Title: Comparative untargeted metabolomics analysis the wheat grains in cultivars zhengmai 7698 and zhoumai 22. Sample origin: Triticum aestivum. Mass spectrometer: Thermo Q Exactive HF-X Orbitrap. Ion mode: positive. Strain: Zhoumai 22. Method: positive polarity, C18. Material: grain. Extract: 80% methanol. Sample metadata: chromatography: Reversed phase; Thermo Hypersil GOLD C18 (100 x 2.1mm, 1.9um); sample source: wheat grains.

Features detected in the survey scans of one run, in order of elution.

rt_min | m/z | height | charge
11.18 | 106.9519 | 5.4e6 | -
11.18 | 469.3650 | 4.9e6 | -
11.18 | 537.5352 | 3.8e6 | -
11.18 | 968.7206 | 3.8e6 | -
11.19 | 1199.7728 | 1.2e7 | 1
11.19 | 298.3104 | 8.9e6 | -
11.19 | 215.1255 | 6.8e6 | -
11.19 | 956.6321 | 5.3e6 | 1
11.19 | 320.2923 | 5.3e6 | -
11.19 | 941.6992 | 4.6e6 | -
11.20 | 801.4332 | 4.8e6 | -
11.20 | 965.6988 | 4.3e6 | -
11.20 | 776.5177 | 4.1e6 | -
11.20 | 1029.5725 | 3.9e6 | 1
11.21 | 397.3827 | 2.6e7 | 1
11.21 | 814.6309 | 2.2e7 | 1
11.21 | 335.2578 | 8.5e6 | 1
11.21 | 610.1842 | 6.8e6 | 1
11.21 | 842.6630 | 4.4e6 | -
11.22 | 754.5372 | 1.8e7 | 1
11.22 | 375.3256 | 1.3e7 | 1
11.22 | 416.3644 | 6.8e6 | 1
11.22 | 409.2597 | 6.7e6 | 2
11.22 | 722.5120 | 6.1e6 | 1
11.22 | 308.2948 | 5.5e6 | -
11.22 | 237.0793 | 4.8e6 | -
11.22 | 615.1393 | 4.8e6 | 1
11.23 | 602.5224 | 1.0e7 | 1
11.23 | 770.5678 | 9.4e6 | -
11.23 | 923.6948 | 4.3e6 | 1
11.23 | 926.7120 | 4.2e6 | -
11.23 | 823.5304 | 4.2e6 | 1
11.24 | 760.3007 | 2.0e7 | 1
11.24 | 329.2424 | 1.8e7 | 1
11.24 | 869.5346 | 9.8e6 | 1
11.24 | 684.6491 | 5.2e6 | -
11.24 | 607.4914 | 4.6e6 | -
11.24 | 779.5667 | 4.3e6 | -
11.24 | 601.4229 | 4.2e6 | -
11.25 | 782.2831 | 2.8e7 | 1
11.25 | 911.7300 | 1.0e7 | -
11.25 | 465.2173 | 8.7e6 | -
11.25 | 397.2298 | 8.6e6 | -
11.25 | 647.4849 | 8.2e6 | 1
11.25 | 177.0546 | 7.4e6 | -
11.25 | 907.6992 | 6.9e6 | -
11.25 | 311.2190 | 6.4e6 | -
11.25 | 324.2895 | 5.4e6 | -
11.25 | 403.3264 | 5.2e6 | -
11.25 | 812.5410 | 4.9e6 | -
11.25 | 355.2516 | 4.2e6 | -
11.26 | 634.5399 | 1.7e7 | 1
11.26 | 339.2893 | 1.3e7 | 1
11.26 | 441.2973 | 6.1e6 | 1
11.26 | 157.0835 | 4.6e6 | -
11.26 | 965.7460 | 3.9e6 | -
11.27 | 1366.1081 | 4.2e6 | 1
11.28 | 163.0130 | 1.4e7 | -
11.28 | 342.1157 | 9.6e6 | -
11.28 | 1086.8031 | 4.9e6 | 1
11.28 | 522.5963 | 4.5e6 | -
11.29 | 441.3335 | 5.4e6 | -
11.30 | 184.0734 | 2.6e7 | 1
11.31 | 655.4672 | 1.4e7 | 1
11.31 | 633.5073 | 7.6e6 | 1
11.31 | 912.7349 | 6.8e6 | -
11.31 | 760.5109 | 5.6e6 | -
11.31 | 774.5618 | 3.9e6 | -
11.32 | 780.6345 | 7.6e6 | -
11.32 | 1397.0566 | 3.9e6 | 1
11.33 | 425.3409 | 5.3e6 | -
11.33 | 1204.0555 | 4.5e6 | 1
11.33 | 221.6029 | 4.1e6 | -
11.33 | 917.5286 | 4.1e6 | -
11.34 | 758.4862 | 1.7e7 | 1
11.34 | 758.6736 | 1.0e7 | 1
11.34 | 778.5478 | 7.8e6 | -
11.34 | 341.3048 | 5.1e6 | -
11.35 | 850.5440 | 1.4e7 | 1
11.35 | 758.4404 | 4.1e6 | -
11.36 | 116.9861 | 2.5e7 | -
11.36 | 968.6334 | 1.4e7 | 1
11.36 | 1160.8390 | 5.6e6 | -
11.36 | 1431.0631 | 4.4e6 | 1
11.37 | 916.5246 | 9.2e6 | -
11.37 | 759.5066 | 4.8e6 | -
11.37 | 408.9187 | 4.0e6 | -
11.38 | 272.9442 | 8.2e6 | -
11.38 | 758.6958 | 5.2e6 | -
11.39 | 781.0517 | 2.2e7 | 1
11.39 | 1159.3312 | 1.0e7 | 2
11.39 | 766.5785 | 9.2e6 | 1
11.39 | 770.0558 | 8.6e6 | 1
11.39 | 340.9316 | 4.2e6 | -
11.40 | 796.5228 | 2.3e7 | 1
11.40 | 204.9570 | 6.5e6 | -
11.40 | 826.5458 | 4.1e6 | -
11.40 | 1193.3279 | 4.0e6 | 2
11.42 | 390.7727 | 1.8e7 | 1
11.42 | 817.5432 | 1.6e7 | 1
11.43 | 137.0659 | 7.5e6 | -
11.43 | 758.4179 | 4.0e6 | -
11.44 | 141.0310 | 1.1e7 | -
11.45 | 172.0944 | 9.2e6 | -
11.45 | 111.0208 | 7.0e6 | -
11.45 | 335.2430 | 5.1e6 | -
11.46 | 433.3073 | 1.2e7 | 1
11.46 | 620.5320 | 1.1e7 | -
11.46 | 151.0451 | 9.9e6 | -
11.46 | 391.2740 | 9.5e6 | 1
11.46 | 105.0400 | 8.0e6 | -
11.46 | 483.3059 | 6.6e6 | 2
11.47 | 339.2893 | 1.3e7 | 1
11.47 | 411.3252 | 7.8e6 | 1
11.47 | 645.4703 | 6.0e6 | 1
11.47 | 191.1068 | 5.4e6 | -
11.47 | 410.3175 | 5.4e6 | -
11.47 | 107.2883 | 5.0e6 | -
11.47 | 603.5213 | 4.7e6 | -
11.47 | 288.9218 | 1.6e7 | -
11.47 | 721.1848 | 4.4e6 | -
11.47 | 134.0380 | 4.4e6 | -
11.48 | 220.9346 | 1.5e7 | -
11.48 | 418.8794 | 5.4e6 | -
11.48 | 432.2996 | 4.5e6 | -
11.49 | 778.5414 | 2.0e7 | 1
11.49 | 602.5150 | 9.8e6 | -
11.49 | 870.5771 | 8.7e6 | 2
11.49 | 910.5084 | 4.9e6 | -
11.49 | 834.5979 | 4.2e6 | 1
11.50 | 842.5218 | 1.5e7 | 1
11.50 | 350.8922 | 1.0e7 | -
11.50 | 284.2946 | 5.6e6 | -
11.50 | 981.5913 | 3.8e6 | -
11.51 | 409.3289 | 1.5e7 | 1
11.51 | 152.9470 | 5.6e6 | -
11.51 | 681.5064 | 4.4e6 | 1
11.52 | 870.0759 | 9.5e6 | 1
11.52 | 758.4874 | 6.6e6 | -
11.52 | 533.2707 | 5.9e6 | -
11.53 | 777.5425 | 2.6e7 | 2
11.53 | 647.4854 | 1.4e7 | 1
11.53 | 502.3293 | 4.9e6 | -
11.54 | 615.5798 | 2.3e7 | 1
11.54 | 282.9051 | 1.6e7 | -
11.54 | 321.3152 | 1.2e7 | 1
11.54 | 697.6579 | 7.8e6 | 1
11.54 | 184.9735 | 6.4e6 | -
11.54 | 314.9311 | 6.3e6 | -
11.54 | 675.6762 | 4.9e6 | 1
11.54 | 1156.3239 | 4.6e6 | 2
11.54 | 480.8496 | 4.5e6 | -
11.54 | 438.3430 | 4.3e6 | -
11.55 | 376.2981 | 1.2e7 | 1
11.55 | 567.4288 | 9.1e6 | 2
11.55 | 1157.3289 | 5.0e6 | -
11.55 | 593.5980 | 3.9e6 | -
11.55 | 352.2240 | 3.8e6 | -
11.56 | 618.5149 | 2.8e7 | -
11.56 | 778.4700 | 1.5e7 | 1
11.56 | 149.0064 | 1.1e7 | -
11.56 | 149.0033 | 8.9e6 | -
11.56 | 647.5576 | 5.6e6 | -
11.56 | 119.0555 | 5.2e6 | -
11.56 | 400.7580 | 4.7e6 | 2
11.57 | 319.1945 | 1.4e7 | 1
11.57 | 812.6158 | 1.2e7 | 1
11.57 | 552.2519 | 7.0e6 | 1
11.58 | 464.2425 | 1.6e7 | -
11.58 | 485.3602 | 1.1e7 | 1
11.58 | 449.3390 | 4.8e6 | -
11.58 | 327.2201 | 4.7e6 | -
11.58 | 427.3571 | 4.6e6 | -
11.59 | 149.0038 | 1.5e7 | -
11.59 | 148.9968 | 6.9e6 | -
11.59 | 116.9745 | 4.9e6 | -
11.60 | 351.2207 | 1.9e7 | -
11.60 | 529.2214 | 7.5e6 | -
11.60 | 412.8629 | 6.4e6 | -
11.60 | 542.8212 | 3.8e6 | -
11.61 | 431.7146 | 1.6e7 | -
11.61 | 779.0515 | 9.4e6 | -
11.61 | 757.0437 | 7.6e6 | -
11.61 | 329.2419 | 7.4e6 | -
11.61 | 758.6001 | 4.5e6 | -
11.61 | 1157.8314 | 3.9e6 | 1
11.61 | 952.7287 | 3.9e6 | -
11.62 | 230.9665 | 2.3e7 | -
11.62 | 657.4849 | 1.8e7 | 1
11.62 | 116.9956 | 5.3e6 | -
11.62 | 355.2520 | 3.8e6 | -
11.63 | 116.9896 | 2.1e7 | -
11.63 | 397.7540 | 1.2e7 | 2
11.63 | 935.7311 | 7.0e6 | 1
11.63 | 248.9770 | 5.9e6 | -
11.63 | 633.4825 | 4.5e6 | -
11.64 | 262.9926 | 2.9e7 | -
11.64 | 473.6909 | 7.1e6 | -
11.64 | 951.7257 | 6.6e6 | -
11.64 | 503.4434 | 6.6e6 | 1
